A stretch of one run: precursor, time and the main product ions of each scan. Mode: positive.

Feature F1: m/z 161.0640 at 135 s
{97.9933, 10}; {104.0242, 9}; {113.9603, 7}; {115.0804, 16}; {125.0583, 28}; {126.0445, 16}; {139.0513, 10}; {143.0669, 14}; {147.0504, 14}; {161.0635, 100}

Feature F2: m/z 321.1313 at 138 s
{125.0545, 8}; {159.0805, 9}; {161.1279, 9}; {169.0659, 8}; {221.0416, 8}; {261.1236, 21}; {280.1032, 8}; {319.0804, 7}; {319.1352, 44}; {321.1313, 100}

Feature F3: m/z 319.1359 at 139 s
{173.1233, 15}; {188.0670, 7}; {201.1125, 14}; {214.0518, 7}; {235.0988, 8}; {272.0670, 7}; {300.1727, 11}; {303.1223, 11}; {317.2098, 10}; {319.1346, 100}

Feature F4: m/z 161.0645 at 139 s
{97.9729, 39}; {109.0259, 32}; {114.0899, 69}; {115.0751, 27}; {121.0895, 27}; {125.0585, 49}; {125.9878, 31}; {137.0545, 32}; {143.0713, 58}; {161.0673, 100}

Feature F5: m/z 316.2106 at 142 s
{102.0916, 37}; {129.0971, 11}; {149.0580, 17}; {194.0494, 13}; {197.0778, 11}; {209.0755, 17}; {227.0954, 15}; {255.1180, 11}; {281.0930, 15}; {316.2110, 100}

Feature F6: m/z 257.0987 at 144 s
{85.1009, 24}; {149.0952, 23}; {165.0895, 41}; {177.1522, 23}; {205.1192, 22}; {226.0913, 22}; {228.0533, 32}; {241.1045, 30}; {241.1631, 24}; {257.0966, 100}

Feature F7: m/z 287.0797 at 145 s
{114.0546, 17}; {135.0836, 15}; {163.0745, 33}; {172.0560, 26}; {177.0665, 100}; {213.1425, 16}; {242.1712, 22}; {251.1252, 14}; {271.1694, 16}; {287.0798, 44}

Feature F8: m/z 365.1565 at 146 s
{120.0844, 10}; {121.0386, 11}; {127.0644, 5}; {139.0530, 10}; {167.0703, 10}; {305.1561, 23}; {316.1754, 6}; {363.1622, 100}; {363.4137, 6}; {365.1588, 80}

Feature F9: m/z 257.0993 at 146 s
{101.0625, 10}; {139.0517, 9}; {156.0587, 10}; {156.1109, 9}; {181.0893, 8}; {205.0939, 9}; {225.1004, 8}; {235.0576, 9}; {252.0862, 10}; {257.0964, 100}

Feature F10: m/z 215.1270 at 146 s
{109.0987, 9}; {130.0463, 12}; {145.0000, 14}; {151.0763, 15}; {162.0604, 9}; {179.1477, 10}; {197.1196, 10}; {199.1010, 11}; {202.0563, 10}; {215.1234, 100}

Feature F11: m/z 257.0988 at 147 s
{110.0913, 16}; {115.0453, 14}; {154.1252, 14}; {178.0399, 13}; {182.0882, 14}; {221.1215, 17}; {223.1351, 16}; {226.0975, 19}; {244.8199, 16}; {257.0992, 100}

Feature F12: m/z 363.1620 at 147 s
{203.0917, 16}; {203.1229, 18}; {205.0910, 17}; {251.0897, 18}; {251.1243, 22}; {334.1722, 17}; {335.1723, 16}; {346.1879, 19}; {361.0376, 17}; {363.1616, 100}

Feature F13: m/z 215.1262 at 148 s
{117.0776, 23}; {123.0718, 19}; {128.9965, 18}; {136.9313, 18}; {141.0937, 19}; {169.0762, 19}; {179.0705, 19}; {181.0992, 23}; {186.0455, 18}; {215.1251, 100}

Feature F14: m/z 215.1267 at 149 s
{83.0913, 100}; {105.0730, 76}; {109.1048, 91}; {122.1428, 85}; {137.0611, 70}; {144.0034, 73}; {152.0552, 92}; {192.0859, 76}; {207.0914, 74}; {213.1163, 70}

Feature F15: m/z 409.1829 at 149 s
{86.0970, 6}; {139.0479, 7}; {221.0918, 8}; {229.0873, 6}; {250.1265, 6}; {279.1241, 7}; {287.1232, 6}; {392.1733, 8}; {407.1868, 24}; {409.1845, 100}

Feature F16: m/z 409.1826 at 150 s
{136.0812, 5}; {139.0527, 5}; {165.0909, 5}; {245.0718, 5}; {278.1138, 8}; {321.1360, 5}; {367.0110, 5}; {407.1889, 51}; {407.2452, 7}; {409.1839, 100}

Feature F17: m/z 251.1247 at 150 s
{93.0723, 14}; {130.9955, 15}; {137.0988, 15}; {159.0879, 16}; {161.0662, 14}; {163.0437, 16}; {189.0837, 15}; {191.1163, 15}; {205.1194, 15}; {251.1248, 100}

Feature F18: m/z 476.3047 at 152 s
{89.0619, 19}; {133.0846, 63}; {134.0900, 16}; {177.1086, 21}; {207.1315, 16}; {315.0345, 15}; {459.2849, 100}; {460.2915, 23}; {461.2852, 19}; {476.2987, 98}

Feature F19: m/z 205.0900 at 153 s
{141.0874, 16}; {161.0618, 21}; {161.0800, 13}; {161.1001, 12}; {163.0716, 13}; {169.0886, 11}; {169.0953, 19}; {183.0766, 19}; {187.0958, 13}; {205.0924, 100}

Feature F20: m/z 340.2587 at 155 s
{103.0736, 52}; {173.0789, 65}; {181.0514, 50}; {193.1135, 45}; {215.1419, 70}; {260.0769, 44}; {322.0953, 52}; {322.1453, 75}; {322.2486, 84}; {340.2578, 100}

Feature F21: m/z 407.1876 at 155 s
{95.0523, 81}; {107.0898, 77}; {135.0814, 88}; {172.1297, 77}; {202.8823, 82}; {243.1743, 90}; {255.1178, 79}; {272.1066, 77}; {331.1341, 82}; {405.1946, 100}

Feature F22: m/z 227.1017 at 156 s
{135.0813, 6}; {161.0614, 10}; {166.1181, 8}; {167.0707, 8}; {181.0792, 7}; {189.0457, 13}; {205.0878, 11}; {207.0772, 6}; {211.1274, 6}; {227.1044, 100}

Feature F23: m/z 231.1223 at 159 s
{84.0818, 25}; {97.0628, 41}; {111.0802, 37}; {177.0883, 21}; {201.0204, 23}; {213.1118, 40}; {214.1414, 42}; {215.1176, 24}; {221.1007, 25}; {231.1220, 100}

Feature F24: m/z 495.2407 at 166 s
{75.0771, 13}; {75.1029, 12}; {181.0456, 13}; {239.0862, 20}; {267.1566, 14}; {279.1316, 15}; {313.0852, 12}; {437.2335, 15}; {493.2297, 16}; {495.2422, 100}

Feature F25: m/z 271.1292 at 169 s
{161.0629, 8}; {171.1258, 11}; {174.0764, 8}; {196.0794, 11}; {205.0891, 9}; {227.1021, 8}; {233.0687, 11}; {240.1031, 9}; {249.1174, 16}; {271.1298, 100}

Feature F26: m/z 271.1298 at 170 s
{115.0881, 17}; {171.1220, 27}; {175.1133, 20}; {213.1051, 17}; {227.1115, 34}; {233.0645, 19}; {249.1283, 20}; {253.1765, 18}; {254.1548, 20}; {271.1293, 100}

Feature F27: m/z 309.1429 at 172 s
{99.0943, 16}; {139.0501, 25}; {208.9978, 15}; {230.0961, 17}; {235.1289, 14}; {236.1053, 16}; {287.0959, 18}; {290.2064, 15}; {307.1446, 19}; {309.1416, 100}

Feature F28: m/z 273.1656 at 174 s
{85.0420, 3}; {89.0591, 6}; {102.0657, 3}; {103.0754, 4}; {124.0836, 4}; {133.0841, 11}; {154.1200, 4}; {221.1181, 3}; {256.1321, 3}; {273.1669, 100}

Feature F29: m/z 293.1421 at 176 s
{97.0686, 54}; {131.0864, 60}; {139.0480, 100}; {164.1063, 50}; {185.0380, 53}; {193.0790, 50}; {195.0896, 48}; {270.0965, 48}; {271.1986, 49}; {277.0959, 59}

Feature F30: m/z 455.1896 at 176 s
{151.0360, 4}; {182.1512, 6}; {210.1462, 6}; {226.1897, 6}; {239.0881, 100}; {240.0926, 17}; {326.2755, 5}; {336.2220, 5}; {435.3321, 8}; {453.3423, 31}

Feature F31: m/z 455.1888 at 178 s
{182.1514, 6}; {209.1596, 7}; {210.1498, 13}; {226.1873, 6}; {239.0885, 100}; {240.0954, 12}; {336.2257, 6}; {435.3318, 14}; {453.1938, 7}; {453.3424, 59}

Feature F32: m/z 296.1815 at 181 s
{89.0575, 100}; {102.0732, 55}; {121.0446, 57}; {124.0784, 55}; {133.1044, 56}; {161.0773, 59}; {187.1120, 61}; {187.1343, 61}; {227.0519, 69}; {257.2460, 75}

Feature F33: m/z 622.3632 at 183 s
{103.0401, 23}; {181.0393, 21}; {189.1223, 23}; {230.1059, 21}; {291.1306, 22}; {297.1226, 21}; {309.1433, 100}; {327.1666, 36}; {605.3400, 22}; {622.3619, 62}

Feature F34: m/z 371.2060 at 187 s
{89.0602, 45}; {133.0998, 73}; {137.1000, 51}; {166.0898, 56}; {179.0493, 39}; {209.1507, 64}; {286.1561, 75}; {290.1530, 41}; {369.6744, 38}; {371.2084, 100}

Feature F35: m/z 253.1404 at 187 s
{148.1963, 11}; {180.0535, 11}; {193.1235, 11}; {220.0911, 11}; {233.1189, 11}; {235.1408, 10}; {237.1525, 10}; {242.0813, 10}; {247.1772, 10}; {253.1394, 100}

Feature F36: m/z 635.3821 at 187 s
{117.0540, 71}; {133.0857, 98}; {271.0763, 60}; {309.1712, 59}; {317.1730, 59}; {323.1451, 100}; {391.1613, 80}; {393.1690, 62}; {517.3142, 59}; {635.3774, 76}

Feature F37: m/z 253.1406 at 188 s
{175.0790, 17}; {175.1474, 9}; {188.0629, 9}; {198.2176, 9}; {209.0329, 9}; {212.0963, 8}; {219.1219, 8}; {235.1081, 9}; {237.2282, 8}; {253.1429, 100}

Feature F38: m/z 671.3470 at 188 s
{195.0676, 12}; {210.0919, 16}; {253.1288, 21}; {373.1854, 13}; {457.1233, 13}; {539.0250, 14}; {613.3643, 14}; {620.7655, 16}; {669.3546, 15}; {671.3423, 100}

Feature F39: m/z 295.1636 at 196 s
{87.0467, 24}; {121.0365, 33}; {155.0868, 25}; {199.1115, 25}; {201.1231, 26}; {217.1179, 26}; {236.1619, 33}; {254.0722, 24}; {277.1560, 58}; {295.1638, 100}

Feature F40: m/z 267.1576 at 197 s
{113.0984, 52}; {161.1280, 54}; {165.1625, 58}; {193.1207, 53}; {197.0857, 58}; {208.0511, 63}; {209.1162, 100}; {215.1382, 52}; {231.1389, 51}; {251.0296, 57}

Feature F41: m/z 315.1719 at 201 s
{99.0471, 7}; {107.0489, 13}; {133.0627, 7}; {149.0600, 14}; {274.1283, 8}; {281.1597, 9}; {282.2083, 7}; {298.2057, 8}; {308.6737, 8}; {315.1763, 100}

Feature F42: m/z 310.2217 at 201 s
{87.0440, 52}; {103.0771, 100}; {117.0934, 87}; {133.0833, 60}; {147.1018, 65}; {166.0732, 37}; {171.9029, 35}; {233.1856, 56}; {291.1303, 72}; {293.1915, 39}

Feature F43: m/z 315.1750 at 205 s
{149.0591, 38}; {193.1398, 27}; {211.0784, 36}; {223.0767, 40}; {263.1633, 41}; {279.1356, 32}; {282.2080, 41}; {297.1504, 48}; {299.1458, 30}; {315.1773, 100}

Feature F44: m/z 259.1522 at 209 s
{161.1026, 45}; {178.1591, 53}; {185.1170, 62}; {187.1315, 45}; {201.1275, 58}; {205.0994, 50}; {210.1521, 61}; {215.1322, 46}; {243.1658, 69}; {259.1558, 100}

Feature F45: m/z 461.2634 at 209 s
{89.0613, 71}; {95.0890, 50}; {102.0640, 48}; {133.0847, 100}; {188.1063, 65}; {249.1428, 40}; {316.1857, 41}; {400.1914, 50}; {450.2616, 50}; {459.2716, 42}

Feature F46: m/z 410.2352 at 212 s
{111.0427, 13}; {155.0712, 26}; {173.0774, 19}; {217.1062, 14}; {261.1330, 16}; {299.6802, 10}; {365.1358, 12}; {391.1816, 14}; {393.2116, 46}; {410.2376, 100}

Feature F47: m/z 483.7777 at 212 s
{89.0566, 49}; {133.0829, 100}; {151.0361, 40}; {208.0766, 42}; {227.1088, 44}; {239.0891, 57}; {267.1677, 87}; {323.1642, 40}; {350.7173, 45}; {466.2473, 44}

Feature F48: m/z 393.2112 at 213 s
{129.0505, 83}; {133.0877, 80}; {137.0629, 100}; {143.0839, 80}; {174.0779, 84}; {181.1244, 85}; {202.1096, 79}; {277.1396, 95}; {377.2253, 82}; {382.7245, 87}

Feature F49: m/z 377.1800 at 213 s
{101.0631, 55}; {133.0856, 74}; {164.1062, 57}; {185.0794, 69}; {213.1097, 76}; {272.1749, 53}; {313.1985, 57}; {359.1749, 74}; {375.1919, 86}; {375.2330, 100}

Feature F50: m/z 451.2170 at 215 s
{111.0441, 23}; {155.0695, 44}; {173.0789, 80}; {217.1050, 100}; {218.1108, 18}; {239.0880, 17}; {261.1293, 20}; {433.2027, 41}; {434.2054, 20}; {451.2224, 17}

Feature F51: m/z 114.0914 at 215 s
{99.0905, 10}; {114.0916, 100}

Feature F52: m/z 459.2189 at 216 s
{133.1132, 8}; {164.0938, 8}; {175.1105, 7}; {226.1395, 7}; {379.7057, 7}; {424.9193, 8}; {443.2179, 9}; {456.2665, 8}; {457.2133, 9}; {459.2184, 100}

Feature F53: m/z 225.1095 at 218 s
{96.0863, 8}; {98.9800, 8}; {122.8626, 7}; {136.0745, 7}; {160.1029, 8}; {186.0838, 7}; {190.0832, 7}; {207.1347, 12}; {217.0409, 7}; {225.1111, 100}

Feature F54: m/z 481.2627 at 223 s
{155.0677, 46}; {173.0795, 51}; {217.1035, 24}; {261.1320, 39}; {305.1565, 38}; {349.1826, 32}; {393.2112, 31}; {479.2393, 33}; {479.2681, 27}; {481.2615, 100}

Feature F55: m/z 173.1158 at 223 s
{95.0873, 99}; {96.0880, 99}; {97.9874, 90}; {99.0450, 86}; {101.9886, 91}; {113.0666, 87}; {113.0999, 97}; {137.1019, 91}; {163.0640, 100}; {173.1194, 91}

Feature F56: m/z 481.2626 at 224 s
{137.0599, 39}; {155.0663, 62}; {173.0808, 40}; {217.1000, 80}; {221.1310, 41}; {261.1319, 50}; {305.1633, 54}; {441.1526, 47}; {463.2592, 41}; {481.2619, 100}

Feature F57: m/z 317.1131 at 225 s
{87.0403, 25}; {107.0494, 48}; {108.0547, 22}; {117.0690, 34}; {167.1072, 23}; {175.1131, 35}; {249.0295, 31}; {279.1692, 25}; {315.1737, 49}; {317.1137, 100}

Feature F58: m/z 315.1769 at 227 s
{149.0595, 7}; {149.0947, 6}; {187.0475, 6}; {267.1647, 9}; {270.2114, 5}; {276.0956, 6}; {293.1541, 6}; {298.1912, 7}; {299.2026, 6}; {315.1778, 100}

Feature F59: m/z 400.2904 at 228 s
{103.0750, 30}; {116.0678, 17}; {117.0925, 17}; {133.0893, 26}; {134.0923, 20}; {147.1013, 37}; {161.1296, 30}; {309.2149, 25}; {317.1650, 17}; {400.2926, 100}

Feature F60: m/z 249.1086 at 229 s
{99.0433, 21}; {109.0886, 21}; {141.1248, 20}; {147.9862, 23}; {175.1398, 28}; {205.8723, 22}; {208.0372, 21}; {227.0766, 25}; {241.0900, 21}; {249.1113, 100}

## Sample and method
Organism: Homo sapiens
Instrument: maXis
Sample: extract: ethanol-water (1:1); clinical group: healthy; material: skin swab, ring finger; method: C18 reverse phase, ESI positive, maXis Impact HD
Data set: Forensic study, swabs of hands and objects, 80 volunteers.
